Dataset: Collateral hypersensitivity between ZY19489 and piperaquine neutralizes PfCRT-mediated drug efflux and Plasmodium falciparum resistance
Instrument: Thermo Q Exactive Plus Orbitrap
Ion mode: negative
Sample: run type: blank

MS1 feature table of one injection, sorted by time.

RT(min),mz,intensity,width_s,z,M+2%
21.13,431.305,6.0e4,8,-,-
21.14,452.387,2.3e5,11,1,-
21.14,554.528,1.9e5,6,1,-
21.14,402.266,1.8e5,7,1,-
21.14,397.227,1.8e5,5,-,-
21.14,787.534,1.6e5,86,-,-
21.14,658.592,1.0e5,6,-,-
21.15,475.263,4.3e5,5,1,-
21.15,344.301,5.6e4,4,-,-
21.16,424.392,2.9e5,10,1,-
21.16,411.324,2.0e5,25,-,-
21.16,313.239,1.0e5,7,-,-
21.16,359.235,1.0e5,5,-,-
21.16,325.250,8.3e4,6,-,-
21.16,540.475,5.6e4,8,-,-
21.17,413.339,3.7e5,8,1,-
21.17,482.361,2.6e5,8,1,-
21.17,263.213,1.5e5,6,-,-
21.17,410.365,1.1e5,6,-,-
21.17,422.340,7.4e4,14,-,-
21.17,330.208,6.8e4,8,-,-
21.17,458.350,6.7e4,7,-,-
21.17,432.314,5.8e4,4,-,-
21.18,357.277,3.0e5,6,1,-
21.18,342.266,2.2e5,8,-,-
21.18,477.317,2.0e5,5,1,-
21.18,275.166,1.9e5,6,-,-
21.19,421.228,1.4e5,5,-,-
21.19,476.321,1.1e5,5,-,-
21.19,347.235,1.0e5,6,-,-
21.19,337.259,5.8e4,4,-,-
21.19,471.300,5.7e4,4,-,-
21.20,362.271,1.5e5,7,-,-
21.20,861.552,1.2e5,74,1,-
21.20,443.306,1.2e5,9,-,-
21.20,528.475,1.2e5,10,-,-
21.20,458.361,9.2e4,16,-,-
21.20,510.417,8.8e4,8,-,-
21.20,276.161,7.0e4,4,-,-
21.20,364.262,6.6e4,3,-,-
